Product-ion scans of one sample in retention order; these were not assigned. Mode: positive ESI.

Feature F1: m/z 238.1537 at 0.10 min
84.082, 23;
88.114, 11;
109.042, 4;
112.053, 6;
137.034, 6;
137.073, 7;
152.928, 5;
154.059, 7;
154.096, 9;
155.084, 8;
175.140, 4;
179.087, 6;
196.066, 4;
196.109, 25;
196.146, 33;
196.917, 12;
221.149, 12;
238.156, 100

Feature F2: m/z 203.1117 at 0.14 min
59.062, 19;
60.046, 12;
82.999, 84;
101.008, 100;
101.948, 13;
102.094, 22;
111.004, 6;
123.082, 8;
125.029, 22;
128.952, 8;
142.078, 6;
142.974, 11;
143.023, 29;
143.057, 67;
161.093, 23;
161.971, 9;
173.108, 19;
188.126, 10

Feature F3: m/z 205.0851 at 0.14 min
58.070, 7;
78.985, 37;
84.998, 48;
85.077, 21;
88.073, 9;
102.975, 19;
103.005, 32;
118.085, 100;
127.958, 15;
144.979, 11;
145.038, 16;
145.054, 24;
146.935, 39;
147.116, 11;
162.106, 12;
163.101, 17;
170.967, 10;
187.991, 31

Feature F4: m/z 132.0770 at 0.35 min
58.060, 4;
58.066, 7;
69.068, 2;
73.038, 5;
86.057, 5;
86.070, 4;
86.094, 46;
87.054, 10;
90.053, 100;
114.063, 6;
114.125, 3;
115.045, 5;
115.088, 10;
115.133, 4

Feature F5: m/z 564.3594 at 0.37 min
112.895, 40;
136.940, 71;
218.940, 55;
234.914, 28;
292.868, 25;
294.877, 34;
300.948, 57;
301.954, 54;
308.857, 27;
310.847, 29;
316.919, 35;
399.933, 32;
464.946, 20;
465.953, 33;
466.781, 48;
481.922, 21;
547.336, 23;
564.354, 100

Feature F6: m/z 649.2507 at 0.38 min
112.897, 6;
136.938, 7;
218.942, 7;
292.876, 11;
294.872, 6;
299.142, 27;
307.016, 11;
316.914, 8;
331.135, 6;
371.110, 6;
419.031, 12;
429.162, 6;
485.052, 7;
513.215, 7;
531.233, 10;
551.204, 10;
588.962, 7;
649.251, 100

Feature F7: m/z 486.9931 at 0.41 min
136.941, 3;
291.042, 3;
306.905, 2;
307.014, 100;
389.016, 14;
404.993, 3;
486.992, 50

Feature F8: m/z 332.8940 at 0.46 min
136.940, 94;
234.917, 100;
251.129, 3;
254.864, 5;
269.181, 3;
275.078, 3;
301.109, 8;
332.895, 43

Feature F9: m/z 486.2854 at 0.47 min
55.056, 2;
83.087, 4;
100.114, 46;
105.071, 4;
121.065, 2;
267.124, 2;
387.180, 13;
484.735, 2;
486.284, 100

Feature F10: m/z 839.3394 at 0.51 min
425.137, 46;
453.168, 100;
839.341, 13

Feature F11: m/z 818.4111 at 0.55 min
119.086, 11;
135.080, 3;
267.122, 2;
281.139, 6;
387.181, 29;
404.207, 16;
415.212, 100;
432.239, 47;
818.411, 23

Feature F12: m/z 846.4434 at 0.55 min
119.086, 14;
135.080, 6;
281.138, 14;
295.118, 5;
397.201, 5;
415.211, 100;
432.237, 50;
846.440, 18

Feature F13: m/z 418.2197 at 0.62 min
107.084, 1;
108.090, 1;
117.070, 2;
119.086, 46;
120.089, 45;
121.093, 13;
122.098, 3;
133.067, 2;
134.070, 2;
135.080, 6;
136.084, 4;
137.085, 3;
267.134, 1;
327.173, 1;
400.211, 3;
401.187, 3;
401.239, 1;
418.219, 100

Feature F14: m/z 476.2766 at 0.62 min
59.064, 29;
60.083, 13;
119.086, 96;
120.091, 26;
133.065, 26;
135.083, 35;
191.088, 20;
297.134, 35;
415.202, 49;
416.219, 35;
417.218, 100;
441.217, 25;
441.320, 50;
459.217, 61;
459.237, 30;
459.290, 35;
459.334, 22;
459.373, 47

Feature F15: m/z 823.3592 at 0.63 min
409.162, 10;
437.194, 100;
453.171, 2

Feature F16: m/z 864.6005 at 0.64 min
119.087, 14;
281.142, 15;
297.145, 11;
298.143, 10;
415.213, 100;
416.217, 69;
417.220, 39;
431.214, 13;
432.213, 16;
432.237, 46;
433.241, 55;
434.244, 22;
438.200, 9;
450.250, 14;
453.163, 10;
453.181, 10;
454.177, 15;
864.596, 10

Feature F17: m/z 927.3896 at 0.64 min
453.160, 12;
455.171, 2;
513.128, 4;
513.180, 100;
867.362, 18;
927.382, 56

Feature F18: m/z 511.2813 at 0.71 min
96.921, 4;
97.077, 68;
143.152, 4;
331.137, 3;
332.129, 7;
388.197, 4;
388.216, 3;
395.107, 3;
396.097, 6;
396.114, 5;
437.192, 16;
451.164, 16;
452.168, 51;
453.168, 44;
466.184, 3;
493.399, 6;
494.213, 65;
511.283, 100

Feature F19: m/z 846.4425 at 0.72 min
119.086, 12;
135.080, 5;
281.139, 13;
295.118, 4;
397.202, 4;
415.211, 100;
432.238, 39;
846.442, 13

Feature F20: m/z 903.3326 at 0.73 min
453.161, 14;
488.304, 1;
489.135, 52;
867.364, 32;
903.337, 100

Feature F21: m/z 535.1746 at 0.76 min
437.192, 10;
453.168, 100;
475.149, 14

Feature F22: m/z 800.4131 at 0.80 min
119.086, 10;
135.081, 3;
281.139, 6;
313.120, 11;
369.183, 59;
386.209, 29;
397.201, 2;
415.212, 100;
432.239, 25;
800.415, 31

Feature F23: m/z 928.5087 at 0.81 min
100.113, 3;
415.211, 12;
453.161, 6;
454.164, 6;
513.180, 27;
514.183, 28;
514.318, 100;
868.365, 34;
928.510, 4

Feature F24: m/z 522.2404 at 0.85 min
260.992, 5;
337.025, 10;
393.086, 38;
437.195, 3;
449.150, 100;
466.182, 2;
505.218, 12;
522.239, 20

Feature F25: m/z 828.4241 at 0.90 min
119.086, 17;
135.079, 2;
263.128, 17;
372.315, 2;
397.202, 88;
414.228, 100;
415.211, 42;
432.238, 22;
437.197, 3;
438.195, 2;
460.269, 8;
828.433, 46

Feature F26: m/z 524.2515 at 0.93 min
331.131, 12;
339.040, 2;
377.091, 5;
387.193, 7;
395.102, 24;
433.155, 6;
451.165, 100;
507.228, 8;
524.256, 20

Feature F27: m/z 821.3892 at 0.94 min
407.185, 100;
423.156, 3;
437.194, 88;
453.168, 11;
479.239, 3;
821.382, 49

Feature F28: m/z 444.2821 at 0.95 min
59.063, 25;
119.086, 67;
133.065, 10;
175.057, 6;
251.128, 12;
279.121, 8;
287.068, 9;
343.131, 60;
363.316, 6;
363.340, 6;
390.343, 8;
391.327, 10;
399.201, 80;
399.252, 7;
409.332, 6;
427.132, 7;
427.210, 100;
427.343, 5

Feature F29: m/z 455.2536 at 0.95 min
59.063, 24;
100.114, 1;
119.087, 1;
240.146, 1;
335.199, 2;
337.213, 1;
384.320, 1;
395.138, 1;
419.355, 1;
420.320, 1;
420.331, 2;
437.232, 1;
437.352, 1;
438.239, 5;
438.336, 1;
438.355, 1;
455.256, 100

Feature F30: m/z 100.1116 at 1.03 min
53.041, 4;
55.058, 100;
83.087, 75;
100.114, 76

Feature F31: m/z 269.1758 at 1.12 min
80.974, 6;
82.978, 6;
98.984, 86;
99.989, 3;
100.989, 100;
127.109, 2;
151.140, 3;
155.048, 7;
156.051, 11;
157.051, 25;
211.112, 7;
212.117, 9;
213.114, 32;
227.151, 3;
251.246, 4;
252.158, 3;
252.233, 2

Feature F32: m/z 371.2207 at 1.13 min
59.063, 15;
83.048, 6;
88.115, 5;
104.991, 5;
119.085, 5;
143.088, 6;
145.101, 4;
157.100, 11;
159.021, 22;
165.032, 4;
185.126, 11;
215.085, 16;
233.091, 6;
268.182, 6;
283.214, 4;
289.154, 100;
311.194, 7;
354.185, 5

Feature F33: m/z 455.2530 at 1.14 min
59.063, 48;
119.086, 3;
391.374, 1;
401.349, 3;
419.349, 2;
437.371, 2;
455.253, 100

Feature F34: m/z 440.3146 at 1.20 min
83.088, 8;
85.099, 6;
89.061, 14;
100.113, 57;
133.065, 18;
133.088, 8;
139.077, 6;
207.212, 5;
262.115, 5;
273.148, 60;
283.176, 20;
289.146, 9;
289.164, 5;
353.223, 7;
405.316, 9;
423.213, 11;
423.330, 100;
440.318, 74

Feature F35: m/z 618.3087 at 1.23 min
100.114, 2;
104.108, 3;
162.948, 1;
282.039, 1;
319.193, 4;
439.191, 1;
443.182, 1;
455.182, 4;
499.212, 2;
502.261, 6;
519.230, 3;
545.162, 1;
558.173, 1;
558.286, 13;
559.156, 1;
559.179, 2;
559.246, 1;
618.304, 100

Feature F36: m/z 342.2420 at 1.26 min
81.073, 4;
88.111, 5;
109.109, 4;
119.088, 9;
133.099, 3;
135.114, 3;
173.133, 3;
175.110, 9;
240.985, 15;
283.157, 4;
301.062, 11;
307.266, 17;
307.281, 3;
325.147, 5;
325.212, 3;
325.241, 9;
325.274, 17;
342.242, 100

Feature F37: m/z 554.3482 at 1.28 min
100.113, 9;
119.085, 4;
133.072, 1;
211.204, 2;
413.268, 22;
455.240, 8;
455.262, 3;
483.243, 3;
483.387, 2;
496.347, 2;
501.394, 8;
503.181, 3;
507.246, 4;
519.403, 14;
537.417, 16;
542.324, 4;
544.346, 2;
554.344, 100

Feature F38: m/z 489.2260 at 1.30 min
59.062, 35;
119.087, 4;
120.087, 2;
133.064, 13;
134.069, 4;
136.084, 2;
177.128, 2;
231.103, 3;
232.106, 6;
249.111, 11;
250.117, 12;
292.161, 3;
309.169, 5;
310.174, 4;
416.211, 5;
418.370, 3;
472.281, 8;
489.226, 100

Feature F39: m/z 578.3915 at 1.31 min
104.108, 2;
184.074, 12;
502.331, 6;
520.340, 100;
578.393, 14

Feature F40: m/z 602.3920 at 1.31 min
104.108, 3;
184.073, 9;
526.328, 6;
544.340, 100;
602.394, 13

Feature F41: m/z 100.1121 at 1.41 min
53.042, 4;
55.057, 100;
83.087, 85;
100.114, 83

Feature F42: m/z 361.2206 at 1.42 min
68.998, 4;
111.007, 18;
129.018, 81;
133.065, 5;
139.003, 9;
157.013, 5;
163.077, 4;
164.075, 4;
185.079, 100;
189.129, 4;
213.077, 4;
240.989, 14;
259.153, 58;
287.151, 10;
301.042, 2;
301.209, 9;
316.285, 2;
361.219, 56

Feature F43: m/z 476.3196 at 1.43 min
74.098, 51;
223.047, 2;
243.025, 3;
271.203, 3;
307.107, 4;
319.054, 3;
335.171, 5;
364.176, 3;
375.120, 6;
431.176, 100;
435.134, 4;
440.358, 4;
441.322, 3;
459.278, 8;
476.320, 97

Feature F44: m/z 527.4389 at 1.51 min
59.063, 21;
100.115, 1;
104.107, 4;
125.105, 2;
184.076, 4;
425.203, 3;
426.231, 1;
468.285, 2;
478.332, 2;
483.175, 1;
491.308, 3;
497.781, 3;
502.319, 2;
509.421, 3;
510.318, 5;
510.345, 1;
510.398, 3;
527.441, 100

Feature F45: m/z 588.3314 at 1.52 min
88.114, 1;
100.114, 8;
105.068, 1;
119.051, 2;
119.085, 2;
133.061, 1;
249.110, 4;
369.173, 2;
383.148, 2;
437.201, 1;
489.232, 13;
489.320, 1;
535.432, 1;
571.238, 1;
571.266, 1;
588.334, 100

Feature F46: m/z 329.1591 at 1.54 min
98.985, 100;
100.109, 7;
111.008, 15;
129.017, 38;
139.005, 24;
157.012, 30;
174.991, 30;
176.991, 17;
185.083, 32;
213.075, 15;
217.035, 23;
251.000, 26;
252.998, 58;
259.162, 13;
268.269, 12;
270.154, 12;
312.265, 10;
329.163, 25

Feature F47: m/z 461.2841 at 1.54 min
59.063, 38;
119.085, 8;
120.091, 2;
135.080, 3;
147.023, 2;
215.137, 2;
279.106, 1;
282.143, 2;
321.025, 5;
377.087, 3;
398.205, 2;
405.134, 5;
415.220, 2;
416.216, 13;
426.232, 1;
433.156, 6;
443.392, 2;
461.283, 100

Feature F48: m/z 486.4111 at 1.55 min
263.242, 4;
281.251, 4;
291.231, 6;
327.251, 3;
349.351, 3;
367.360, 4;
391.356, 13;
397.343, 6;
405.376, 14;
409.362, 4;
409.380, 3;
415.359, 40;
423.383, 3;
433.368, 67;
451.379, 18;
469.263, 4;
469.389, 100;
486.415, 17

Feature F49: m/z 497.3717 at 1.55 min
86.098, 5;
104.108, 23;
105.111, 8;
125.000, 8;
166.062, 3;
184.073, 100;
185.076, 38;
258.110, 3;
313.275, 2;
314.278, 8;
420.260, 3;
479.334, 62;
495.764, 4

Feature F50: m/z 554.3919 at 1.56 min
104.108, 3;
184.073, 14;
478.331, 8;
496.340, 100;
554.394, 14

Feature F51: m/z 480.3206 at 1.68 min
100.113, 4;
247.130, 3;
247.246, 3;
283.176, 8;
339.290, 100;
427.320, 4;
445.333, 4;
462.296, 6;
463.187, 6;
463.213, 4

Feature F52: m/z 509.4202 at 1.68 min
59.062, 10;
165.029, 6;
183.042, 12;
184.046, 7;
184.072, 11;
229.002, 53;
230.006, 15;
277.219, 9;
379.106, 7;
435.170, 24;
436.176, 100;
468.169, 13;
474.378, 7;
491.319, 6;
491.339, 9;
492.238, 87;
492.307, 11;
509.418, 98

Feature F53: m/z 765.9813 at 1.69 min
104.108, 7;
459.246, 30;
518.321, 100;
518.365, 3;
534.307, 3;
544.336, 17;
580.541, 3;
616.184, 4;
706.208, 5;
765.985, 58

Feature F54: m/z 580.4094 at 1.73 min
104.107, 2;
184.073, 11;
504.344, 6;
522.356, 100;
580.408, 17

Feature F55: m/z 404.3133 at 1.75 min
89.062, 15;
100.114, 13;
129.018, 10;
133.087, 26;
155.105, 9;
177.113, 21;
185.081, 15;
186.084, 17;
296.185, 72;
304.697, 39;
330.163, 11;
330.174, 9;
343.187, 10;
343.202, 10;
344.197, 88;
371.236, 16;
387.178, 12;
404.312, 100

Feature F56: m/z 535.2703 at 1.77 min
59.063, 12;
104.109, 2;
119.086, 4;
255.156, 4;
256.964, 2;
307.111, 1;
327.290, 2;
363.169, 3;
414.956, 3;
435.175, 3;
475.301, 2;
476.223, 4;
477.214, 2;
500.380, 2;
517.388, 2;
518.262, 21;
518.383, 2;
535.272, 100

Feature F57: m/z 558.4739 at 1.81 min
127.112, 5;
189.165, 6;
207.174, 8;
225.185, 6;
245.227, 11;
261.206, 3;
263.236, 18;
281.248, 100;
299.258, 21;
317.268, 60;
413.200, 4;
417.302, 8;
487.417, 3;
505.425, 18;
523.436, 43;
541.312, 4;
541.445, 33;
558.468, 55

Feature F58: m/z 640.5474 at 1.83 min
83.086, 1;
100.113, 16;
127.110, 1;
184.073, 1;
281.249, 2;
317.271, 1;
356.218, 1;
415.217, 1;
500.276, 1;
523.431, 2;
559.467, 1;
577.482, 12;
579.389, 1;
580.403, 6;
595.486, 1;
605.451, 1;
638.489, 1;
640.552, 100

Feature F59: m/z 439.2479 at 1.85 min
135.081, 3;
207.101, 2;
263.129, 3;
319.195, 100;
320.198, 3;
379.218, 18;
439.249, 38

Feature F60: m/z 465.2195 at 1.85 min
119.085, 8;
197.072, 12;
213.052, 10;
220.126, 32;
223.148, 7;
225.067, 6;
235.147, 100;
237.162, 19;
259.012, 15;
281.109, 9;
299.123, 6;
313.137, 15;
331.144, 46;
402.346, 5;
430.343, 6;
447.350, 6;
448.352, 16;
465.219, 26

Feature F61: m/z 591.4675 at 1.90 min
88.114, 2;
100.113, 6;
101.111, 5;
165.030, 2;
183.042, 7;
229.001, 23;
230.004, 4;
379.106, 4;
380.112, 5;
435.170, 51;
436.173, 100;
491.226, 4;
492.236, 24;
533.347, 4;
573.449, 2

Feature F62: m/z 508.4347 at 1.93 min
83.087, 2;
100.113, 34;
184.076, 2;
223.064, 2;
228.997, 4;
251.202, 2;
367.281, 14;
371.093, 3;
379.108, 2;
409.338, 3;
425.249, 2;
435.153, 4;
435.175, 3;
463.154, 2;
473.352, 4;
478.829, 2;
491.230, 5;
508.438, 100

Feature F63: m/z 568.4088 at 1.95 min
104.107, 2;
184.073, 12;
492.345, 7;
510.356, 100;
568.409, 14

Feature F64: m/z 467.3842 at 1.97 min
59.064, 21;
133.091, 3;
279.233, 5;
280.236, 11;
319.260, 3;
320.265, 2;
326.970, 3;
386.355, 3;
396.327, 3;
396.345, 2;
404.361, 47;
413.335, 4;
414.344, 33;
431.351, 3;
432.354, 36;
449.367, 3;
450.367, 29;
467.389, 100

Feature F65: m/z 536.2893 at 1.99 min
147.066, 6;
183.039, 9;
184.074, 11;
229.005, 17;
277.218, 8;
415.195, 9;
434.147, 13;
434.169, 12;
435.162, 100;
439.166, 13;
465.377, 14;
476.255, 6;
483.380, 19;
491.233, 21;
501.396, 43;
503.121, 7;
519.403, 46;
536.283, 58

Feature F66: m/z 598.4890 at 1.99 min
104.109, 3;
133.086, 2;
177.108, 2;
184.073, 12;
371.238, 6;
435.248, 11;
510.353, 12;
510.371, 4;
511.359, 71;
516.367, 5;
538.292, 6;
538.340, 4;
544.471, 3;
580.379, 7;
581.233, 3;
581.264, 3;
581.471, 4;
598.485, 100

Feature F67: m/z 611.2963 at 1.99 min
104.108, 9;
278.224, 4;
279.237, 7;
280.231, 6;
295.225, 5;
404.355, 4;
510.360, 38;
511.364, 12;
512.364, 4;
522.462, 5;
540.455, 4;
549.306, 15;
551.318, 5;
558.462, 19;
576.472, 41;
593.466, 5;
594.482, 33;
611.297, 100

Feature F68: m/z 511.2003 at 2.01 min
86.098, 4;
104.108, 22;
105.111, 6;
125.000, 6;
184.073, 100;
185.076, 29;
258.109, 3;
328.294, 7;
434.275, 3;
455.135, 9;
492.344, 3;
493.348, 54;
511.197, 20

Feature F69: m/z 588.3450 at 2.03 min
83.086, 3;
100.113, 61;
244.998, 4;
321.029, 2;
377.091, 12;
433.153, 100;
489.229, 2;
532.261, 5;
571.442, 2

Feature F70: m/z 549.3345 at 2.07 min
119.086, 43;
120.089, 18;
133.065, 10;
134.068, 4;
235.148, 2;
263.128, 12;
264.131, 10;
307.117, 4;
308.121, 4;
377.092, 3;
397.200, 7;
398.205, 16;
411.180, 4;
412.184, 9;
433.152, 2;
489.215, 4;
531.274, 3;
532.276, 100

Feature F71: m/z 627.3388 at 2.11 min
59.066, 1;
97.076, 56;
139.088, 2;
139.124, 4;
231.179, 1;
424.182, 3;
507.281, 2;
531.284, 2;
542.322, 2;
592.465, 3;
610.274, 3;
610.490, 2;
627.340, 100

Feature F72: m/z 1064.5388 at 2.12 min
397.200, 2;
531.276, 23;
576.332, 100;
1064.544, 16

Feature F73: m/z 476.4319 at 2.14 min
83.087, 2;
100.113, 21;
195.123, 1;
295.196, 27;
296.199, 54;
314.212, 1;
355.216, 6;
355.254, 2;
356.221, 19;
356.259, 4;
364.182, 1;
393.235, 1;
416.250, 2;
416.282, 4;
476.433, 100

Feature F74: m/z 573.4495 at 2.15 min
289.155, 9;
291.169, 4;
439.142, 9;
453.185, 100;
453.294, 4;
457.150, 5;
513.207, 15;
513.243, 6;
513.329, 51;
519.429, 3;
532.172, 51;
537.425, 6;
541.380, 3;
555.435, 22

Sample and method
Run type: pooled QC
Method: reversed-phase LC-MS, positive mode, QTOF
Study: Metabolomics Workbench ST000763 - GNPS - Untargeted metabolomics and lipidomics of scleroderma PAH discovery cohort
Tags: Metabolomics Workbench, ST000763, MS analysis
